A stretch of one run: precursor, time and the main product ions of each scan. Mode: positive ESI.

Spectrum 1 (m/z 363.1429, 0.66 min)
S > 40 % at m/z 260.1042; 304.0925.
M 10–40 % at m/z 86.0365; 110.0699; 232.1097; 261.0989; 278.1161; 305.0963.
W ≤ 10 % at m/z 130.0638; 132.0435; 132.0798; 136.0759; 147.1141; 182.0773; 185.0552; 209.0845; 215.0782; 230.0955; 231.0834; 260.0648; 318.1517; 361.2341.

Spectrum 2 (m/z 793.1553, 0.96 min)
S > 40 % at m/z 172.1343.
M 10–40 % at m/z 154.1238; 173.1376.
W ≤ 10 % at m/z 137.0973; 155.1084; 155.1276.

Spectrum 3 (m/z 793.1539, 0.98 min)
S > 40 % at m/z 172.1344.
M 10–40 % at m/z 154.1238; 173.1372.
W ≤ 10 % at m/z 137.0970; 155.1245.

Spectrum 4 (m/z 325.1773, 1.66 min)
S > 40 % at m/z 207.1134; 325.1764.
M 10–40 % at m/z 107.0607; 280.1633.
W ≤ 10 % at m/z 84.0814; 86.0956; 88.0435; 101.0566; 110.0660; 129.1050; 136.0425; 172.0746; 189.1032; 208.1164; 225.1273; 239.1003.

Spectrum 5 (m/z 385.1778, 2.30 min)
S > 40 % at m/z 324.1470; 385.1774.
M 10–40 % at m/z 129.1029; 195.0924; 225.1016; 295.1439; 307.1464; 323.1395; 325.1497.
W ≤ 10 % at m/z 84.0813; 110.0712; 136.0776; 138.0717; 179.0995; 180.1059; 190.1010; 211.0870; 226.1114; 231.1026; 285.1190; 296.1479; 308.1566.

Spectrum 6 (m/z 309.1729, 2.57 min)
S > 40 % at m/z 209.1301.
M 10–40 % at m/z 147.0926; 210.1328.
W ≤ 10 % at m/z 83.0515; 84.0816; 101.0591; 109.0758; 116.0723; 120.0814; 136.0766; 139.0406; 164.1084; 175.0870; 176.1085; 177.1051; 180.1038; 191.1176; 193.0986; 196.0715; 262.1913; 293.1488; 307.1678.

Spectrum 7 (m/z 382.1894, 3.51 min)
S > 40 % at m/z 382.1891.
M 10–40 % at m/z 89.0613; 99.0448; 111.0438; 305.1559; 347.1676; 349.1819.
W ≤ 10 % at m/z 69.0347; 84.0822; 87.0438; 120.0813; 133.0864; 161.0639; 180.1044; 217.1042; 233.0723; 261.1336; 303.1447; 331.1745; 357.6695; 375.2003; 379.6852.

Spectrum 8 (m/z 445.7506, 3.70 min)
S > 40 % at m/z 89.0612; 99.0443; 133.0854; 180.0484; 180.1035; 198.0579; 349.1846; 391.1921; 393.2092; 435.2210; 437.2363.
M 10–40 % at m/z 120.0805; 152.0535; 177.1118; 199.0603; 261.1373; 303.1426; 305.1557; 347.1648; 375.1973; 419.2243; 444.2489.

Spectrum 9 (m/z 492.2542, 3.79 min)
S > 40 % at m/z 492.2535.
W ≤ 10 % at m/z 89.0607; 99.0449; 111.0450; 133.0867; 177.1118; 180.1018; 305.1588; 347.1704; 349.1842; 375.1988; 391.1931; 393.2085; 419.2264; 435.2216; 436.2235; 437.2372; 463.2522; 479.2454; 481.2628; 489.2453; 489.7462.

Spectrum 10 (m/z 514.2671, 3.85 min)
S > 40 % at m/z 514.2671.
M 10–40 % at m/z 357.1808.
W ≤ 10 % at m/z 89.0602; 99.0446; 120.0826; 133.0874; 166.0892; 177.1117; 180.1036; 305.1591; 347.1687; 349.1868; 358.1830; 389.2008; 393.2114; 435.2169; 437.2367; 479.2402; 481.2592; 507.2652; 511.2597; 511.7625.

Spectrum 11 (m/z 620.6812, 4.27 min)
S > 40 % at m/z 540.0066.
M 10–40 % at m/z 89.0607; 133.0865; 301.1559; 331.9565; 393.9710; 413.9775; 415.9732; 455.9862; 475.9928; 477.9892; 541.0045; 558.0159.
W ≤ 10 % at m/z 180.1031; 269.9366; 289.9428; 351.9605; 457.9841; 481.2649; 525.2886; 569.3107; 613.3355.

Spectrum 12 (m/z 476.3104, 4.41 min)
S > 40 % at m/z 180.1021; 380.3305.
M 10–40 % at m/z 381.3347; 382.3446; 398.3431.
W ≤ 10 % at m/z 83.0858; 93.0706; 126.0907; 128.0714; 164.0691; 168.1014; 181.1047; 211.1080; 295.1454; 345.1792; 383.3559; 399.3434; 400.3629; 401.3617; 454.1711; 458.3588; 459.3681.

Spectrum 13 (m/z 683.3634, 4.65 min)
S > 40 % at m/z 266.1027.
M 10–40 % at m/z 194.1185; 204.1042; 220.0974; 267.1064; 303.1697; 319.2013; 391.1864.
W ≤ 10 % at m/z 126.0927; 168.1009; 176.1080; 178.0864; 180.1008; 195.1204; 248.0917; 293.1862; 304.1712; 320.2071; 329.1912; 345.1815; 392.1921; 470.2612.

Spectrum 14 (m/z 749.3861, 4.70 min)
S > 40 % at m/z 332.1238; 624.3005; 749.3839.
M 10–40 % at m/z 499.2182; 625.3051.
W ≤ 10 % at m/z 180.1031; 288.1345; 303.1695; 314.1143; 333.1281; 334.1290; 370.1731; 413.2191; 459.2249; 481.2026; 500.2202; 595.3474; 606.2910; 607.2924; 617.3348; 626.3106; 627.2999.

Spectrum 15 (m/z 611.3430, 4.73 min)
S > 40 % at m/z 168.1025; 275.1761; 293.1863.
M 10–40 % at m/z 150.0915; 169.1054; 294.1897.
W ≤ 10 % at m/z 83.0864; 108.0818; 126.0929; 148.0755; 151.0951; 166.0876; 180.1022; 233.1651; 234.1672; 276.1786; 277.1541; 295.1917; 301.1578; 319.1667; 466.2132; 611.3416.

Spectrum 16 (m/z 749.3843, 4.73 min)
S > 40 % at m/z 624.3007; 749.3842.
M 10–40 % at m/z 86.0970; 180.1027; 332.1255; 333.1313; 499.2211; 606.2845; 625.3067.
W ≤ 10 % at m/z 136.0765; 288.1231; 293.1868; 370.1793; 391.1961; 457.2119; 466.2002; 481.2128; 500.2232; 617.3252; 618.3428; 626.2944; 731.3849.

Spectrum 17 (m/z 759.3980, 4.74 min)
S > 40 % at m/z 270.1494; 280.1329; 303.1701; 395.2323; 595.3482.
M 10–40 % at m/z 210.1288; 252.1384; 271.1530; 281.1371; 304.1725; 335.2096; 342.1328; 377.2261; 396.2353; 405.2164; 470.2661; 596.3552.
W ≤ 10 % at m/z 345.1817; 406.2190; 471.2714; 572.3105; 597.3466.

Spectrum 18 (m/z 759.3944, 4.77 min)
S > 40 % at m/z 270.1492; 280.1346; 303.1707; 395.2317; 595.3458.
M 10–40 % at m/z 180.1021; 252.1379; 271.1524; 281.1373; 304.1741; 324.1262; 342.1341; 345.1836; 396.2354; 405.2181; 470.2628; 471.2694; 596.3487.
W ≤ 10 % at m/z 210.1306; 335.2077; 377.2227; 741.3967.

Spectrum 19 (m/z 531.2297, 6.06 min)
S > 40 % at m/z 277.1042; 362.1185; 376.1709; 394.1835.
M 10–40 % at m/z 249.1111; 250.1058; 251.1229; 278.1050; 292.1490; 294.1316; 334.1253; 348.1758; 377.1753; 379.1192; 380.1257; 395.1859; 396.2350; 397.2317; 422.2130; 529.3467.
W ≤ 10 % at m/z 279.1130; 378.1856.

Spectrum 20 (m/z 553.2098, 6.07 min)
S > 40 % at m/z 402.1132; 510.1575; 511.1605.
M 10–40 % at m/z 375.1220; 403.1156; 418.1785; 492.1497; 508.1761; 551.2332; 553.2140.
W ≤ 10 % at m/z 417.1811; 446.1777; 509.3047; 512.1619; 519.2858; 551.3505.

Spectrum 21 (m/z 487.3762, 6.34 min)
S > 40 % at m/z 487.3745.
M 10–40 % at m/z 250.1030; 292.1483; 352.2147; 378.1900.
W ≤ 10 % at m/z 267.1453; 334.1960.

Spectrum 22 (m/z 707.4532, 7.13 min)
S > 40 % at m/z 707.4543.
W ≤ 10 % at m/z 641.3787; 705.4957.

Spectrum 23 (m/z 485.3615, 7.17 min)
S > 40 % at m/z 485.3590.
M 10–40 % at m/z 321.2787.
W ≤ 10 % at m/z 84.9291; 337.2081; 343.2203; 356.2251; 482.3638.

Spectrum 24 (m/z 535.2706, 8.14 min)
S > 40 % at m/z 535.2705.
M 10–40 % at m/z 120.9668; 164.0111.
W ≤ 10 % at m/z 128.9542; 282.2825; 507.2749.

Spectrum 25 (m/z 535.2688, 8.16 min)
S > 40 % at m/z 535.2697.
M 10–40 % at m/z 120.9685; 164.0086.

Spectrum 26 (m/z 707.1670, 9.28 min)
S > 40 % at m/z 707.1675.
W ≤ 10 % at m/z 164.9226; 223.0627; 224.0663; 225.0555; 268.9987; 270.0015; 285.0095; 341.0190; 342.0210; 343.0201; 355.0708; 356.0737; 357.0707; 358.0724; 359.0298; 360.0378; 372.0995; 373.0935; 427.3195; 705.5289; 705.6192.

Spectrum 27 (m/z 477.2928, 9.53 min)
S > 40 % at m/z 253.0438; 309.1060.
M 10–40 % at m/z 310.1084; 365.1676.
W ≤ 10 % at m/z 82.9460; 177.0094; 184.8909; 254.0490; 307.1099; 363.1693; 366.1761.

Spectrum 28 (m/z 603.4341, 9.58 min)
S > 40 % at m/z 324.2045; 603.4371.
M 10–40 % at m/z 267.1338; 325.2095.
W ≤ 10 % at m/z 184.8881; 284.8137; 600.4915; 601.4206; 601.4835.

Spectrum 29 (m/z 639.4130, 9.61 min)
S > 40 % at m/z 324.2053; 603.4349.
M 10–40 % at m/z 604.4415; 605.4422.
W ≤ 10 % at m/z 80.9492; 103.9841; 115.0884; 116.9950; 131.0076; 174.0645; 237.2267; 267.1323; 325.2073; 356.1943; 359.1475; 581.4509; 601.4277; 636.4841.

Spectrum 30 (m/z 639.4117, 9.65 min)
S > 40 % at m/z 324.2060; 603.4384.
M 10–40 % at m/z 267.1349; 325.2076; 604.4390.
W ≤ 10 % at m/z 80.9483; 89.9698; 116.9933; 184.8886; 284.8129; 581.4536; 601.4174; 605.4427.

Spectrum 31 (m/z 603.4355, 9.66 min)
S > 40 % at m/z 267.1348; 324.2052; 603.4366.
M 10–40 % at m/z 325.2088.
W ≤ 10 % at m/z 89.9704; 103.9859; 116.9928; 131.0093; 164.9236; 174.0625; 213.0891; 268.1381; 323.1998; 326.2108; 356.1932; 601.4222; 601.4762.

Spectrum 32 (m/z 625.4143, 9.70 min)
S > 40 % at m/z 622.0289.
M 10–40 % at m/z 540.0062; 623.0331.
W ≤ 10 % at m/z 289.9467; 331.9558; 351.9621; 393.9709; 413.9748; 415.9717; 455.9926; 475.9947; 477.9895; 541.0097; 558.0152; 625.4092.

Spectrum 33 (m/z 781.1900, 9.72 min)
S > 40 % at m/z 781.1866.
W ≤ 10 % at m/z 223.0645; 224.0647; 225.0430; 225.0639; 281.0521; 282.0525; 285.0109; 299.0609; 300.0603; 301.0556; 341.0141; 342.0188; 355.0714; 356.0726; 357.0687; 358.0676; 361.0320; 372.1031; 373.0985; 431.0900; 625.4131.

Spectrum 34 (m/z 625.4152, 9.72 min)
S > 40 % at m/z 622.0283.
M 10–40 % at m/z 540.0050; 623.0322.
W ≤ 10 % at m/z 289.9442; 331.9541; 351.9621; 393.9736; 413.9742; 415.9745; 429.3316; 455.9885; 475.9943; 477.9886; 478.9908; 541.0098; 558.0148.

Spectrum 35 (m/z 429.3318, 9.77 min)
S > 40 % at m/z 429.3329.
M 10–40 % at m/z 165.0922; 427.3016.
W ≤ 10 % at m/z 69.0695; 161.1012; 163.1136; 166.0954; 177.0915; 177.1267; 191.1063.

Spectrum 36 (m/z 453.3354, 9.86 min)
S > 40 % at m/z 187.0376.
M 10–40 % at m/z 188.0421; 453.3335.
W ≤ 10 % at m/z 184.8917; 450.2967.

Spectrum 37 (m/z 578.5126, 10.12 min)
S > 40 % at m/z 578.5127.
M 10–40 % at m/z 576.4546.

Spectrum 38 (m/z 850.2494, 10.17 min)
S > 40 % at m/z 355.0709; 356.0719; 371.1009.
M 10–40 % at m/z 223.0655; 281.0537; 299.0639; 341.0214; 357.0704; 359.0326; 372.0978; 429.0912; 430.0877; 445.1174.
W ≤ 10 % at m/z 224.0672; 282.0468; 283.0472; 285.0144; 297.0814; 300.0663; 358.0658; 360.0320; 431.0844.

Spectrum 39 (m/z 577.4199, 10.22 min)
S > 40 % at m/z 577.4166.
M 10–40 % at m/z 574.4910.
W ≤ 10 % at m/z 575.4472; 575.4845.

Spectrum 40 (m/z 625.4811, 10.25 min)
S > 40 % at m/z 622.0288.
M 10–40 % at m/z 540.0074; 623.0314; 625.4809.
W ≤ 10 % at m/z 261.1472; 289.9441; 331.9552; 332.2332; 333.2361; 393.9735; 413.9741; 415.9758; 455.9898; 457.3622; 457.9793; 475.9950; 477.9880; 478.9901; 541.0092; 558.0165; 623.4605.

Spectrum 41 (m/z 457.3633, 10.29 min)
S > 40 % at m/z 457.3631.
W ≤ 10 % at m/z 121.0142; 454.3423; 455.2127.

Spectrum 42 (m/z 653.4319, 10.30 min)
S > 40 % at m/z 324.2042; 617.4522; 618.4544.
M 10–40 % at m/z 325.2090; 592.5261; 593.5218.
W ≤ 10 % at m/z 80.9498; 267.1343; 268.1392; 323.1627; 326.2169; 330.2177; 356.1938; 358.2458; 359.2523; 457.3606; 458.3757; 595.4684; 596.4735; 615.4448; 619.4595; 651.4975.

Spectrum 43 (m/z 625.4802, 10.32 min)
S > 40 % at m/z 622.0281.
M 10–40 % at m/z 540.0076; 623.0316; 625.4805.
W ≤ 10 % at m/z 125.9910; 261.1476; 289.9458; 309.9500; 311.9507; 331.9576; 351.9613; 393.9720; 413.9759; 415.9764; 455.9867; 457.9865; 475.9943; 477.9908; 541.0078; 558.0159; 623.4674.

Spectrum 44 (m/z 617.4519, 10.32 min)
S > 40 % at m/z 324.2040; 540.0059; 617.4495.
M 10–40 % at m/z 267.1353; 325.2058; 393.9718; 413.9820; 415.9706; 455.9890; 475.9958; 477.9926; 558.0154; 615.4911.
W ≤ 10 % at m/z 116.9954; 174.0646; 268.1378; 289.9442; 309.9507; 331.9531; 351.9590; 457.9814; 615.4329.

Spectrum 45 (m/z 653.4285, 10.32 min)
S > 40 % at m/z 324.2046; 592.5309; 617.4515.
M 10–40 % at m/z 267.1364; 325.2101; 593.5327; 618.4570; 619.4567; 651.4910.
W ≤ 10 % at m/z 80.9490; 147.1149; 187.0703; 330.2130; 356.1928; 357.2809; 358.2523; 594.5360; 595.4659.

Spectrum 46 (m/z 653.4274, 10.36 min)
S > 40 % at m/z 324.2046; 592.5253; 617.4507.
M 10–40 % at m/z 267.1318; 593.5320; 618.4556; 619.4662.
W ≤ 10 % at m/z 80.9476; 82.9453; 325.2080; 330.2176; 331.2251; 356.1965; 358.2478; 594.5370; 595.4791; 596.4781; 609.4227; 615.4282; 616.4404; 651.4996.

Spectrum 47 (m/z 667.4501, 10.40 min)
S > 40 % at m/z 667.4541.
W ≤ 10 % at m/z 89.0608; 323.2780; 341.2778; 629.4501; 664.5497; 664.5924; 665.4756; 665.5280; 665.6098.

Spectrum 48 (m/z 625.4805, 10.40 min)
S > 40 % at m/z 622.0295.
M 10–40 % at m/z 540.0070; 623.0308.
W ≤ 10 % at m/z 287.9492; 291.9418; 331.9526; 351.9623; 373.9672; 393.9733; 395.9659; 413.9793; 415.9743; 455.9850; 457.9852; 475.9923; 477.9863; 478.9964; 541.0090; 558.0176; 559.0208; 623.4733; 625.4808.

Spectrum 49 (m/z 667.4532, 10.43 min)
S > 40 % at m/z 667.4512.
M 10–40 % at m/z 665.5278.
W ≤ 10 % at m/z 262.2549; 664.4808; 665.6528.

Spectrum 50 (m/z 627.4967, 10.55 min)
S > 40 % at m/z 625.3932; 627.4940.
M 10–40 % at m/z 624.0300; 625.4828.
W ≤ 10 % at m/z 285.0058; 355.0816; 560.5040; 625.0445; 625.3018; 625.6412.

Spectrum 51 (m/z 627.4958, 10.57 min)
S > 40 % at m/z 625.3948; 627.4965.
M 10–40 % at m/z 560.4985; 625.4807.
W ≤ 10 % at m/z 226.9516; 261.1459; 332.2280; 355.0739; 561.5059; 624.0231; 624.4684; 625.0423; 625.3080.

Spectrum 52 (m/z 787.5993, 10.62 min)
S > 40 % at m/z 187.0376; 787.6036.
W ≤ 10 % at m/z 188.0421; 226.9558; 623.5616; 624.5564; 717.3895; 784.1769; 785.5425.

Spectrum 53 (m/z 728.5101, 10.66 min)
S > 40 % at m/z 728.5134.
W ≤ 10 % at m/z 581.3777; 685.4388; 686.4423; 725.6014.

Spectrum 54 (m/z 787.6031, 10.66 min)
S > 40 % at m/z 187.0383; 787.5940.
M 10–40 % at m/z 623.5532.
W ≤ 10 % at m/z 188.0412; 619.4650; 620.4293; 624.5533; 625.5587; 718.6425; 723.5394; 785.5807.

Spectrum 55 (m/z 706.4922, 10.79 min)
S > 40 % at m/z 706.4904.
W ≤ 10 % at m/z 165.0896; 337.2379; 639.5302; 703.5370.

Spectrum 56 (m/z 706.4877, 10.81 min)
S > 40 % at m/z 706.4874.
W ≤ 10 % at m/z 226.9513; 357.0616; 537.3347; 639.5389; 645.4825.

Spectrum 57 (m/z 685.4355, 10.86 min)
S > 40 % at m/z 685.4361.

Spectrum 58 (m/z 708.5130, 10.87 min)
S > 40 % at m/z 706.1501; 706.4847; 706.8154.
M 10–40 % at m/z 495.2662; 551.3280; 607.3901; 663.4547; 706.9993.
W ≤ 10 % at m/z 439.2076; 440.2046; 495.2150; 496.2680; 497.2751; 552.3315; 553.3378; 608.3970; 609.3971; 664.4578; 665.4587; 669.4620; 687.4639; 705.5322.

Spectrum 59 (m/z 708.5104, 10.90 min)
S > 40 % at m/z 706.1458; 706.4860; 706.8165.
M 10–40 % at m/z 495.2679; 551.3272; 607.3912; 663.4522; 706.9981.
W ≤ 10 % at m/z 133.0860; 439.2061; 496.2678; 552.3286; 608.3963; 664.4571; 705.5866; 705.9715; 706.5823; 706.6218; 708.5088.

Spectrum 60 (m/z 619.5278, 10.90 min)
S > 40 % at m/z 477.9880; 540.0078; 619.5269.
M 10–40 % at m/z 323.2567; 331.9603; 393.9700; 413.9798; 415.9717; 455.9887; 457.9911; 475.9916; 558.0221; 617.4539.
W ≤ 10 % at m/z 247.9321; 269.9346; 289.9432; 292.9276; 351.9590; 395.9594; 478.9781; 541.0120; 616.5883.

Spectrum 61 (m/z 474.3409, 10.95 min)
S > 40 % at m/z 474.3380.
W ≤ 10 % at m/z 208.0454; 209.0537; 471.3330.

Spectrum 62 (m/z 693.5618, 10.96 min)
S > 40 % at m/z 693.5626.
W ≤ 10 % at m/z 158.9624; 353.2680.

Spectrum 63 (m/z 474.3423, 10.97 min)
S > 40 % at m/z 474.3405.
M 10–40 % at m/z 208.0390.
W ≤ 10 % at m/z 209.0499; 471.3369; 472.3272.

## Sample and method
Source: Homo sapiens
MS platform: maXis
Preparation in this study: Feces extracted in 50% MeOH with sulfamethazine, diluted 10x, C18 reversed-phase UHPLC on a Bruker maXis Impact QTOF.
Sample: clinical group: HIV infection with opioid and methamphetamine addiction; material: feces; method: C18 RP-UHPLC, Bruker maXis Impact; extract: 50% methanol; treatment: no buffer
Project: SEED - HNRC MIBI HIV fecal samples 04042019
